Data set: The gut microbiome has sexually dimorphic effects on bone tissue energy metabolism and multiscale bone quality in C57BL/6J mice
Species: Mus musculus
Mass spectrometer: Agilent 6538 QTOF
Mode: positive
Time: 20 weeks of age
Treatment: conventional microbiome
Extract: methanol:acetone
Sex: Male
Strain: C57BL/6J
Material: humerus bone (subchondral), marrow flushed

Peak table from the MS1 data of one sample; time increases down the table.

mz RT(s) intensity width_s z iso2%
124.276 356 3.5e3 23 - -
103.127 356 3.5e3 14 - -
473.140 357 9.0e3 18 - -
506.353 359 5.7e3 11 - -
820.573 360 8.8e3 7 - -
814.556 361 4.9e3 7 - -
431.746 363 6.9e3 7 - -
862.498 363 5.6e3 5 - -
524.265 364 9.3e3 7 - -
502.323 366 6.5e3 12 - -
822.546 366 6.3e3 8 - -
504.336 367 7.8e3 15 - -
337.161 367 7.1e3 5 - -
124.229 367 4.4e3 41 - -
407.744 368 7.2e3 5 - -
798.546 368 6.5e3 5 - -
840.507 368 5.4e3 5 - -
124.183 370 6.5e3 30 - -
742.562 370 5.4e3 5 - -
162.123 370 4.6e3 46 - -
814.546 371 5.0e3 10 - -
124.361 371 2.9e3 16 - -
126.089 372 4.5e3 33 - -
788.534 372 3.4e3 12 - -
570.272 374 6.9e3 19 - -
124.202 374 5.0e3 33 - -
212.140 374 4.2e3 45 - -
114.088 374 3.1e3 26 - -
546.279 376 8.4e3 8 2 -
535.811 376 5.3e3 7 - -
174.143 376 5.3e3 22 - -
124.272 376 3.6e3 12 - -
549.828 376 3.2e3 5 - -
126.019 376 2.6e3 18 - -
124.485 376 2.2e3 10 - -
124.210 378 4.6e3 23 - -
121.086 378 4.0e3 27 - -
198.081 378 2.7e3 8 - -
790.547 379 5.5e3 10 - -
122.903 379 4.6e3 41 - -
245.182 379 2.8e3 12 - -
131.959 379 2.6e3 7 - -
139.104 381 7.1e3 46 - -
148.110 381 4.5e3 45 - -
853.568 381 4.0e3 7 - -
136.074 381 2.9e3 19 - -
169.983 381 2.7e3 16 - -
130.155 381 2.2e3 11 - -
120.097 382 3.0e3 35 - -
113.935 383 5.0e3 27 - -
548.288 383 4.1e3 19 - -
498.278 383 2.1e3 11 - -
134.093 385 5.1e3 46 - -
132.075 385 4.6e3 42 - -
187.140 385 2.3e3 15 - -
124.454 385 1.9e3 7 - -
162.109 386 3.4e3 30 - -
137.917 386 2.8e3 14 - -
102.088 387 3.7e3 37 - -
124.377 387 2.1e3 15 - -
252.075 389 6.2e3 5 - -
286.011 389 3.4e3 7 - -
284.009 389 3.4e3 8 - -
175.118 389 2.0e3 19 - -
139.121 390 6.2e3 34 - -
557.825 390 5.4e3 8 2 -
120.964 390 3.4e3 10 - -
208.112 390 2.4e3 16 - -
129.929 390 2.3e3 15 - -
125.964 390 1.9e3 18 - -
137.962 391 8.2e3 188 - -
568.289 391 8.0e3 8 - -
113.105 391 2.1e3 15 - -
102.053 393 8.7e3 25 - -
146.014 393 3.0e3 14 - -
254.144 393 2.6e3 23 - -
188.031 393 2.5e3 8 - -
122.068 393 2.3e3 15 - -
813.673 394 8.6e3 7 1 -
109.073 394 3.2e3 35 - -
132.099 394 3.2e3 31 - -
811.661 396 7.9e3 7 1 -
102.951 396 7.3e3 144 - -
254.128 396 3.4e3 7 - -
166.052 396 3.3e3 11 - -
195.053 396 2.9e3 5 - -
298.118 396 2.6e3 5 - -
279.927 396 2.5e3 10 - -
217.103 397 4.7e3 26 - -
111.940 398 9.6e3 99 - -
300.169 398 7.7e3 8 - -
198.121 398 3.5e3 12 - -
226.152 398 3.2e3 31 - -
141.933 398 3.0e3 38 - -
279.072 400 6.7e3 7 - -
382.113 400 4.8e3 8 - -
139.031 400 4.1e3 8 - -
205.038 400 3.7e3 10 - -
113.939 401 5.3e3 20 - -
137.917 401 2.8e3 14 - -
